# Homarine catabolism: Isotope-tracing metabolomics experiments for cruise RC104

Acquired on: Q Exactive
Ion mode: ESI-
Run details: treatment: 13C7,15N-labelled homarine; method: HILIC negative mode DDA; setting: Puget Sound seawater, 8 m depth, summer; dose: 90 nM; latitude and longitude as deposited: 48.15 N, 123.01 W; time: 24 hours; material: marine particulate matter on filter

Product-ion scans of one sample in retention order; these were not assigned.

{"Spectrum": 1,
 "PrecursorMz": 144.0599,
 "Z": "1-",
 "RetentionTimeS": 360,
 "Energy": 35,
 "Mz": [65.0134, 65.9973, 86.0631, 99.0665, 99.9245],
 "intensity": [0.359, 0.298, 0.463, 0.949, 1.000]}

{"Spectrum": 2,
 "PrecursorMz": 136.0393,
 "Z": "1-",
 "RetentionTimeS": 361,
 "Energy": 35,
 "Mz": [55.0669, 65.9974, 66.8836, 92.0495, 96.0320, 97.9139, 109.9407, 133.1643, 136.0394],
 "intensity": [0.450, 0.530, 0.605, 1.000, 0.612, 0.547, 0.642, 0.499, 0.651]}

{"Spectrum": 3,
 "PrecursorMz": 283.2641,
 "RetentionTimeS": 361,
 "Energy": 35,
 "Mz": [283.2643],
 "intensity": [1.000]}

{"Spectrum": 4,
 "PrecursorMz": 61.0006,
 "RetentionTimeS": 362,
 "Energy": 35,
 "Mz": [60.9919],
 "intensity": [1.000]}

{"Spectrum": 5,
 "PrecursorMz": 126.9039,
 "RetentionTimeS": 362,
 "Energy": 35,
 "Mz": [67.0873, 69.9550, 71.9338, 73.0314, 85.0395, 126.9040],
 "intensity": [0.005, 0.006, 0.005, 0.007, 0.006, 1.000]}

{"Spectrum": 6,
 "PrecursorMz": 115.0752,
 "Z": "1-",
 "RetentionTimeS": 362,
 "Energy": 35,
 "Mz": [59.0126, 71.0127, 71.0490, 72.8799, 73.0396, 94.1086, 102.8646, 115.0753],
 "intensity": [0.084, 0.125, 0.196, 0.052, 0.104, 0.050, 0.052, 1.000]}

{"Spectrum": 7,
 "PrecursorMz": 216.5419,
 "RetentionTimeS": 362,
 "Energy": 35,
 "Mz": [54.0551, 54.8908, 59.0637, 66.9650, 68.9641, 68.9691, 80.9002, 94.0288, 124.8902, 144.0082, 176.0324, 177.0349, 213.1847],
 "intensity": [0.273, 0.268, 0.228, 0.348, 0.277, 0.444, 0.274, 0.422, 0.579, 1.000, 0.831, 0.274, 0.281]}

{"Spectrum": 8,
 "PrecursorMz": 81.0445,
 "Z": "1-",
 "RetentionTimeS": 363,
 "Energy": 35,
 "Mz": [64.0181, 65.0133, 81.0446],
 "intensity": [0.055, 0.182, 1.000]}

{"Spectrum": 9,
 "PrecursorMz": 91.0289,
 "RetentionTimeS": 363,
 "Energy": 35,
 "Mz": [50.0025, 59.0126, 59.9661, 64.0182, 72.8769, 72.8825, 74.9896, 75.9609, 76.0350, 91.0290],
 "intensity": [0.248, 0.218, 0.145, 0.040, 0.042, 0.041, 0.774, 0.166, 0.038, 1.000]}

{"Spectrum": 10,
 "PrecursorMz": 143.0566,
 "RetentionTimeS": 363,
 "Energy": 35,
 "Mz": [52.9835, 53.9815, 54.0783, 69.8898, 70.9962, 72.9541, 73.0244, 94.9305, 98.0696, 99.0324, 99.9246, 143.0561],
 "intensity": [0.349, 0.338, 0.391, 0.451, 0.381, 0.406, 0.458, 0.437, 0.632, 0.408, 1.000, 0.607]}

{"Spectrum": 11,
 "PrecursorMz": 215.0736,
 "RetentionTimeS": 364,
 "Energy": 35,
 "Mz": [65.9570, 66.9649, 92.0494, 93.0527, 122.8930, 126.9040, 138.0385, 139.0420, 142.9965, 144.0000, 144.0080, 147.0999, 149.1156, 158.0075, 159.0105, 171.1020, 186.8971, 215.0737],
 "intensity": [0.110, 0.205, 0.025, 0.037, 0.025, 0.012, 0.023, 0.018, 0.038, 0.052, 0.041, 0.094, 0.127, 0.014, 0.024, 0.012, 0.025, 1.000]}

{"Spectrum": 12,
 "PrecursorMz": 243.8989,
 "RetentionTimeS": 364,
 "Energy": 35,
 "Mz": [61.9871, 151.9124, 197.9059, 243.8992],
 "intensity": [1.000, 0.023, 0.250, 0.280]}
